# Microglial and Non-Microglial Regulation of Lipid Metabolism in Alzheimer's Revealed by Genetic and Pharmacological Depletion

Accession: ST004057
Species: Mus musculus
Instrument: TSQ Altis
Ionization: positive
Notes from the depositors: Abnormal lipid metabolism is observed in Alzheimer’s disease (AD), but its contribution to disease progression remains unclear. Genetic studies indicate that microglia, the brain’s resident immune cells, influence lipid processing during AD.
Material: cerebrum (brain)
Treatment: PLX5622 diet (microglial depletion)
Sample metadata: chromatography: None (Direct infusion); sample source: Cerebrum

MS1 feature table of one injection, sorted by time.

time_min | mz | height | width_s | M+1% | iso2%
0.05 | 915.9 | 3.6e4 | 5 | - | -
0.08 | 630.9 | 5.9e4 | 4 | - | -
0.08 | 937.4 | 2.7e4 | 7 | - | -
0.08 | 962.0 | 2.5e4 | 3 | - | -
0.08 | 986.2 | 2.5e4 | 5 | - | -
0.09 | 644.9 | 7.1e4 | 6 | - | -
0.09 | 872.9 | 3.1e4 | 5 | - | -
0.11 | 669.0 | 7.4e4 | 6 | - | -
0.11 | 755.0 | 3.9e4 | 3 | - | -
0.11 | 845.2 | 3.5e4 | 3 | - | -
0.11 | 913.2 | 2.3e4 | 4 | - | -
0.11 | 901.8 | 8.3e3 | 2 | - | -
0.12 | 617.6 | 1.1e5 | 4 | - | -
0.12 | 622.7 | 6.4e4 | 6 | - | -
0.12 | 697.8 | 5.5e4 | 6 | - | -
0.12 | 864.2 | 4.7e4 | 6 | - | -
0.12 | 858.8 | 3.6e4 | 4 | - | -
0.12 | 879.2 | 3.3e4 | 2 | 55 | -
0.13 | 717.9 | 5.7e4 | 5 | - | -
0.13 | 919.2 | 1.0e4 | 3 | - | -
0.16 | 710.3 | 6.6e5 | 3 | - | -
0.16 | 915.4 | 5.5e4 | 7 | - | -
0.16 | 747.2 | 9.1e3 | 2 | - | -
0.17 | 749.5 | 1.0e6 | 4 | - | -
0.17 | 725.8 | 8.1e4 | 5 | - | -
0.17 | 729.1 | 8.0e3 | 3 | - | -
0.17 | 662.9 | 7.5e3 | 4 | - | -
0.21 | 717.3 | 1.8e5 | 6 | 29 | -
0.21 | 740.7 | 8.9e3 | 5 | - | -
0.23 | 733.4 | 1.7e5 | 6 | - | -
0.23 | 732.6 | 1.0e5 | 5 | - | -
0.23 | 617.5 | 4.0e4 | 2 | - | -
0.25 | 835.8 | 9.0e4 | 6 | 59 | -
0.25 | 784.6 | 6.6e4 | 5 | - | -
0.25 | 837.6 | 5.3e4 | 5 | - | -
0.25 | 786.4 | 1.9e4 | 3 | - | -
0.25 | 808.5 | 1.2e4 | 6 | - | -
0.25 | 787.7 | 9.8e3 | 5 | - | -
0.27 | 782.7 | 5.9e5 | 6 | - | -
0.27 | 788.6 | 1.7e4 | 8 | - | -
